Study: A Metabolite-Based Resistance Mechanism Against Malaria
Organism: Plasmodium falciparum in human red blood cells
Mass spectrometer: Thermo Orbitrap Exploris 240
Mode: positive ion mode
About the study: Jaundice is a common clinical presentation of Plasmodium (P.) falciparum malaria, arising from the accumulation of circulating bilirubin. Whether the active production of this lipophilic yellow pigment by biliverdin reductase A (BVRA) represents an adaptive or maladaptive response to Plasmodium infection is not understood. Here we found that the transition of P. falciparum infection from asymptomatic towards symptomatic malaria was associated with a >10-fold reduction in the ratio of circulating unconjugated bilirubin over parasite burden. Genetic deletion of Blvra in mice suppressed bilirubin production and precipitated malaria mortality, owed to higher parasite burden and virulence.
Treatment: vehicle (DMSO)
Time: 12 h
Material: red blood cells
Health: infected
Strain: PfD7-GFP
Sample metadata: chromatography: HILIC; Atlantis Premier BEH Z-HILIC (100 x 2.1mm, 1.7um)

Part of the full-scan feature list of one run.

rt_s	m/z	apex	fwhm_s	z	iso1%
883	850.1107	1.5e5	14	-	-
883	802.4706	1.2e5	11	-	-
883	885.5769	1.1e5	23	-	-
883	896.3484	1.1e5	11	-	-
883	795.3144	1.0e5	11	-	-
883	896.2900	8.7e4	6	-	-
883	794.1560	1.5e5	6	-	-
883	839.7200	1.4e5	10	-	-
883	795.5768	8.2e4	9	-	-
883	813.0573	7.5e4	6	-	-
884	847.1086	1.4e5	7	-	-
884	800.2603	1.2e5	13	-	-
884	850.5585	1.1e5	9	-	-
884	342.1388	9.5e4	5	-	-
884	895.3465	7.3e4	8	-	-
885	799.6319	1.7e5	6	-	-
885	893.7610	1.6e5	9	-	-
885	799.7353	1.5e5	6	-	-
885	838.4982	1.1e5	20	-	-
885	847.1623	1.1e5	12	-	-
885	888.7027	9.0e4	6	-	-
886	723.3824	1.8e5	8	-	-
886	893.5279	1.3e5	41	-	-
886	797.6836	1.2e5	14	-	-
886	837.8855	1.2e5	6	-	-
886	805.7932	1.1e5	9	-	-
886	97.0757	6.3e4	14	-	-
887	431.1015	2.8e5	8	-	-
887	756.5008	2.0e5	5	-	-
887	800.1017	1.7e5	16	-	-
887	840.1095	1.4e5	34	-	-
887	888.7606	1.2e5	10	-	-
887	802.5241	1.2e5	5	-	-
887	449.0764	1.2e5	6	-	-
887	891.5277	1.1e5	11	-	-
887	723.2867	1.1e5	6	-	-
887	779.4263	1.1e5	18	-	-
887	842.9992	1.0e5	13	-	-
887	758.3996	1.0e5	9	-	-
887	837.7187	9.5e4	11	-	-
887	813.2673	8.7e4	6	-	-
887	754.9979	8.4e4	5	-	-
887	754.3477	8.3e4	11	-	-
887	352.2452	6.6e4	17	-	-
888	891.2943	2.2e5	5	-	-
888	757.7017	2.0e5	16	1	34
888	794.9978	1.7e5	13	-	-
888	894.4063	1.7e5	10	-	-
888	888.3505	1.6e5	19	-	-
888	839.8326	1.3e5	11	-	-
888	899.2343	9.3e4	9	-	-
889	759.5014	3.0e5	22	-	-
889	688.4563	1.0e5	10	-	-
889	793.8397	9.7e4	12	-	-
889	562.3028	7.2e4	7	-	-
890	796.2099	2.9e5	6	-	-
890	842.7223	2.6e5	13	-	-
890	798.4732	1.8e5	14	-	-
890	805.6352	1.7e5	8	-	-
890	885.6321	1.5e5	13	-	-
890	838.4404	1.1e5	14	-	-
890	885.7977	1.1e5	9	-	-
890	892.3537	9.8e4	7	-	-
890	838.3858	9.4e4	8	-	-
890	802.5776	8.5e4	9	-	-
890	847.2741	6.9e4	9	-	-
891	797.9999	1.6e5	25	-	-
891	889.1138	1.3e5	8	-	-
891	891.4103	1.2e5	28	-	-
891	795.5251	1.0e5	5	-	-
891	128.0703	5.8e4	4	-	-
892	795.9995	1.6e5	7	-	-
892	755.0984	1.3e5	16	-	-
892	779.6996	1.1e5	11	-	-
893	892.9369	1.8e5	5	-	-
893	896.3482	1.2e5	6	-	-
893	839.3295	9.4e4	6	-	-
893	793.5779	9.0e4	11	-	-
894	798.2630	2.1e5	11	-	-
894	756.9499	1.6e5	8	-	-
894	893.5862	1.4e5	16	-	-
894	887.8803	1.4e5	15	-	-
894	756.3497	1.3e5	23	-	-
895	799.9970	2.1e5	9	-	-
895	887.2900	1.8e5	9	-	-
895	721.5254	1.8e5	18	-	-
895	844.8297	1.6e5	26	-	-
895	802.3654	1.5e5	21	-	-
895	890.2926	1.4e5	17	-	-
895	796.6843	1.3e5	13	-	-
895	850.1678	1.3e5	20	-	-
895	794.5253	1.3e5	13	-	-
895	889.0552	1.1e5	6	-	-
895	799.7867	1.1e5	6	-	-
895	845.6058	8.2e4	8	-	-
895	840.1647	2.7e5	10	-	-
895	896.7605	2.2e5	14	-	-
895	840.7221	1.9e5	18	-	-
895	759.6017	1.5e5	15	-	-
895	850.2256	1.3e5	13	-	-
